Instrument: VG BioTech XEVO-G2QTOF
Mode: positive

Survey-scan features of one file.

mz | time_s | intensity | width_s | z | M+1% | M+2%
186.957 | 4 | 1.1e3 | 11 | - | - | -
186.957 | 24 | 1.1e3 | 4 | - | - | -
132.998 | 44 | 4.9e3 | 4 | - | - | -
200.974 | 44 | 1.6e4 | 4 | - | - | -
130.017 | 44 | 3.1e3 | 4 | 1 | 7 | -
111.010 | 44 | 7.5e3 | 4 | - | - | -
201.975 | 44 | 4.6e3 | 4 | - | - | -
224.991 | 44 | 4.3e3 | 3 | - | - | -
225.988 | 44 | 4.3e3 | 3 | - | - | -
152.037 | 44 | 2.5e3 | 4 | - | - | -
268.948 | 44 | 2.5e3 | 4 | - | - | -
218.986 | 44 | 1.3e3 | 3 | - | - | -
270.948 | 44 | 1.2e3 | 3 | - | - | -
128.020 | 44 | 1.6e4 | 4 | - | - | -
183.964 | 44 | 1.9e3 | 3 | - | - | -
384.925 | 44 | 1.5e3 | 1 | 1 | 38 | 15
202.972 | 44 | 5.0e3 | 3 | 1 | 20 | -
184.961 | 44 | 1.9e3 | 3 | 1 | 18 | 12
384.931 | 44 | 1.3e3 | 2 | - | - | -
223.990 | 44 | 1.4e4 | 3 | - | - | -
151.036 | 44 | 1.1e4 | 4 | - | - | -
182.963 | 44 | 6.4e3 | 3 | - | - | -
640.887 | 44 | 1.3e3 | 2 | 1 | 59 | -
383.932 | 44 | 1.2e3 | 2 | - | - | -
242.000 | 44 | 1.1e3 | 3 | - | - | -
269.949 | 44 | 1.0e3 | 3 | - | - | -
110.009 | 44 | 4.1e4 | 4 | - | - | -
114.988 | 44 | 4.0e3 | 4 | - | - | -
382.930 | 45 | 2.2e3 | 3 | - | - | -
153.034 | 45 | 2.0e3 | 4 | 1 | 12 | -
86.993 | 45 | 3.4e3 | 4 | - | - | -
156.015 | 45 | 2.3e3 | 4 | - | - | -
112.007 | 45 | 6.8e3 | 4 | - | - | -
129.021 | 45 | 3.1e3 | 4 | - | - | -
218.983 | 45 | 1.5e3 | 1 | - | - | -
638.887 | 45 | 1.1e3 | 3 | - | - | -
105.004 | 45 | 2.0e3 | 4 | - | - | -
268.951 | 46 | 1.2e3 | 1 | - | - | -
236.905 | 47 | 2.9e3 | 1 | 1 | 11 | 30
320.867 | 47 | 1.2e4 | 1 | - | - | -
236.907 | 47 | 3.0e3 | 1 | 1 | 10 | 29
322.866 | 47 | 4.4e3 | 1 | - | - | -
488.790 | 47 | 2.9e3 | 1 | - | - | -
404.829 | 47 | 1.8e3 | 1 | - | - | -
490.787 | 47 | 1.6e3 | 1 | 1 | 15 | -
1300.394 | 49 | 1.4e3 | 1 | - | - | -
1090.481 | 49 | 1.1e3 | 2 | - | - | -
1048.499 | 49 | 2.7e3 | 2 | - | - | -
710.657 | 49 | 2.4e3 | 2 | 1 | 13 | 81
962.540 | 49 | 2.2e3 | 2 | 1 | 65 | 103
1046.502 | 49 | 1.4e3 | 2 | 1 | 103 | -
1384.351 | 49 | 1.2e3 | 1 | 1 | 56 | -
374.809 | 49 | 2.5e3 | 2 | - | - | -
878.576 | 49 | 2.4e3 | 2 | - | - | -
546.729 | 49 | 2.0e3 | 3 | - | - | -
1130.463 | 49 | 1.3e3 | 0 | - | - | -
1215.424 | 49 | 1.1e3 | 1 | - | - | -
542.733 | 49 | 1.9e4 | 3 | 1 | 6 | 52
794.617 | 49 | 2.0e3 | 2 | 1 | 11 | 70
1005.515 | 49 | 1.3e3 | 2 | 1 | 92 | 48
458.771 | 49 | 1.7e4 | 3 | - | - | -
626.695 | 49 | 3.2e3 | 2 | 1 | 11 | 57
1132.456 | 49 | 1.9e3 | 2 | 1 | 48 | 45
1216.426 | 49 | 1.6e3 | 2 | - | - | -
1132.488 | 49 | 1.1e3 | 1 | 1 | 25 | -
460.769 | 49 | 8.3e3 | 2 | 1 | 5 | 23
290.848 | 49 | 5.3e4 | 3 | 1 | 4 | 33
206.886 | 49 | 4.5e4 | 3 | 1 | 2 | 22
122.925 | 49 | 2.9e4 | 3 | - | - | -
124.923 | 49 | 4.2e3 | 3 | - | - | -
294.846 | 49 | 2.4e3 | 3 | - | - | -
1300.391 | 50 | 1.2e3 | 0 | - | - | -
376.809 | 50 | 1.1e3 | 2 | - | - | -
710.644 | 50 | 1.2e3 | 1 | - | - | -
212.844 | 50 | 5.9e3 | 1 | - | - | -
464.718 | 50 | 1.1e3 | 1 | - | - | -
601.772 | 50 | 1.1e3 | 1 | - | - | -
632.656 | 50 | 1.9e3 | 1 | - | - | -
464.734 | 50 | 1.7e3 | 1 | - | - | -
235.914 | 50 | 1.1e3 | 1 | - | - | -
380.767 | 50 | 3.8e3 | 1 | - | - | -
382.764 | 50 | 1.4e3 | 1 | - | - | -
716.620 | 50 | 1.2e3 | 0 | - | - | -
634.649 | 50 | 1.2e3 | 1 | - | - | -
296.805 | 50 | 2.0e3 | 2 | - | - | -
349.886 | 50 | 1.9e3 | 1 | - | - | -
265.924 | 50 | 1.5e3 | 1 | - | - | -
319.875 | 50 | 1.4e3 | 1 | - | - | -
333.889 | 50 | 1.2e3 | 1 | - | - | -
151.952 | 51 | 1.7e3 | 1 | - | - | -
390.912 | 51 | 1.1e3 | 1 | - | - | -
165.967 | 51 | 2.1e3 | 1 | - | - | -
183.960 | 51 | 1.3e3 | 1 | - | - | -
247.911 | 51 | 1.2e3 | 1 | - | - | -
181.963 | 51 | 9.5e3 | 1 | - | - | -
222.989 | 51 | 7.5e3 | 1 | - | - | -
214.844 | 51 | 3.1e3 | 1 | - | - | -
208.975 | 51 | 1.3e3 | 1 | - | - | -
104.107 | 51 | 1.6e4 | 2 | - | - | -
212.846 | 51 | 1.2e4 | 1 | - | - | -
174.899 | 51 | 1.6e3 | 1 | - | - | -
185.033 | 51 | 6.2e3 | 1 | - | - | -
173.129 | 51 | 3.9e3 | 2 | 1 | 11 | -
175.120 | 51 | 1.7e3 | 1 | - | - | -
342.108 | 51 | 1.8e3 | 1 | - | - | -
484.707 | 51 | 1.3e3 | 1 | - | - | -
105.110 | 51 | 1.1e3 | 1 | - | - | -
381.080 | 51 | 4.5e3 | 2 | - | - | -
336.951 | 51 | 2.4e3 | 2 | - | - | -
348.774 | 51 | 2.3e3 | 1 | - | - | -
472.876 | 51 | 1.3e3 | 1 | - | - | -
484.701 | 51 | 1.1e3 | 1 | - | - | -
304.151 | 52 | 1.4e4 | 1 | 1 | 15 | -
286.141 | 52 | 4.5e3 | 1 | - | - | -
310.820 | 52 | 2.0e3 | 1 | - | - | -
214.059 | 52 | 1.8e3 | 2 | - | - | -
106.050 | 52 | 1.2e3 | 1 | - | - | -
147.077 | 52 | 1.1e4 | 1 | - | - | -
174.890 | 52 | 4.5e3 | 1 | - | - | -
120.065 | 52 | 1.2e3 | 2 | - | - | -
134.045 | 52 | 3.0e3 | 2 | 1 | 6 | -
310.811 | 52 | 1.6e3 | 1 | - | - | -
130.050 | 52 | 3.5e4 | 2 | - | - | -
298.994 | 52 | 4.7e3 | 2 | - | - | -
184.074 | 52 | 2.3e3 | 2 | - | - | -
186.018 | 52 | 1.9e3 | 2 | - | - | -
84.045 | 52 | 3.7e3 | 2 | 1 | 7 | -
131.054 | 52 | 2.2e3 | 2 | - | - | -
102.056 | 52 | 3.7e3 | 3 | 1 | 7 | -
115.087 | 53 | 1.1e3 | 2 | - | - | -
148.061 | 53 | 4.1e4 | 3 | - | - | -
176.103 | 53 | 6.5e3 | 2 | - | - | -
258.111 | 53 | 1.8e3 | 2 | - | - | -
174.887 | 53 | 1.5e3 | 1 | - | - | -
159.077 | 53 | 1.3e4 | 2 | 1 | 6 | -
149.064 | 53 | 2.8e3 | 3 | 1 | 14 | -
219.027 | 53 | 7.9e3 | 4 | - | - | -
225.017 | 54 | 1.5e3 | 2 | - | - | -
294.003 | 54 | 1.2e3 | 2 | - | - | -
98.985 | 54 | 3.9e3 | 5 | - | - | -
324.015 | 54 | 1.2e3 | 2 | - | - | -
109.029 | 54 | 1.3e3 | 3 | - | - | -
138.055 | 55 | 3.9e4 | 2 | 1 | 9 | 1
202.952 | 55 | 1.6e3 | 2 | - | - | -
219.025 | 56 | 1.1e3 | 1 | - | - | -
116.071 | 56 | 9.4e3 | 2 | - | - | -
139.061 | 56 | 1.6e3 | 1 | 1 | 11 | -
261.038 | 56 | 5.3e3 | 3 | - | - | -
381.080 | 56 | 4.6e4 | 4 | 1 | 15 | -
275.994 | 56 | 2.2e3 | 4 | - | - | -
147.066 | 56 | 1.5e3 | 2 | - | - | -
490.178 | 56 | 3.0e3 | 2 | 1 | 16 | -
263.017 | 56 | 2.3e3 | 6 | - | - | -
129.055 | 56 | 1.9e3 | 2 | - | - | -
738.143 | 56 | 1.1e3 | 2 | - | - | -
193.071 | 56 | 4.0e3 | 3 | - | - | -
187.001 | 56 | 2.0e3 | 5 | - | - | -
279.048 | 56 | 2.0e3 | 3 | - | - | -
225.017 | 56 | 1.5e3 | 4 | - | - | -
837.136 | 56 | 1.4e3 | 1 | - | - | -
576.093 | 56 | 1.2e3 | 2 | - | - | -
383.080 | 56 | 4.8e3 | 3 | - | - | -
157.049 | 56 | 1.7e3 | 3 | - | - | -
837.128 | 56 | 1.6e3 | 3 | - | - | -
129.019 | 56 | 1.6e3 | 3 | - | - | -
69.034 | 56 | 1.4e3 | 2 | - | - | -
307.082 | 56 | 1.1e3 | 1 | - | - | -
127.039 | 57 | 7.5e3 | 3 | 1 | 9 | -
145.050 | 57 | 3.5e3 | 3 | - | - | -
111.044 | 57 | 1.7e3 | 2 | - | - | -
738.156 | 57 | 1.4e3 | 2 | - | - | -
163.060 | 57 | 1.4e3 | 3 | - | - | -
543.134 | 57 | 3.3e3 | 2 | - | - | -
396.036 | 57 | 2.7e3 | 4 | - | - | -
139.040 | 57 | 1.8e3 | 3 | - | - | -
97.029 | 57 | 1.8e3 | 3 | - | - | -
441.101 | 57 | 1.3e3 | 3 | - | - | -
343.123 | 57 | 1.6e3 | 2 | 1 | 14 | -
244.083 | 57 | 4.2e3 | 2 | - | - | -
262.093 | 57 | 2.8e3 | 2 | - | - | -
141.019 | 57 | 5.1e3 | 4 | - | - | -
264.109 | 57 | 3.8e3 | 3 | - | - | -
325.114 | 57 | 3.7e3 | 3 | 1 | 16 | -
541.141 | 57 | 1.3e3 | 2 | 2 | 42 | -
246.098 | 57 | 4.4e3 | 2 | - | - | -
95.013 | 57 | 3.4e3 | 3 | - | - | -
85.029 | 57 | 2.8e3 | 3 | - | - | -
142.122 | 57 | 1.8e3 | 3 | - | - | -
82.030 | 57 | 1.4e3 | 2 | - | - | -
310.087 | 57 | 1.3e3 | 0 | - | - | -
177.040 | 57 | 6.1e3 | 3 | - | - | -
84.045 | 57 | 3.2e3 | 3 | - | - | -
175.109 | 57 | 1.7e3 | 2 | - | - | -
187.109 | 57 | 1.2e3 | 2 | - | - | -
613.158 | 57 | 1.1e3 | 1 | - | - | -
144.102 | 58 | 3.4e3 | 3 | - | - | -
348.072 | 58 | 2.1e3 | 3 | - | - | -
307.085 | 58 | 1.8e3 | 3 | - | - | -
130.087 | 58 | 1.3e3 | 2 | - | - | -
174.077 | 58 | 1.8e3 | 3 | - | - | -
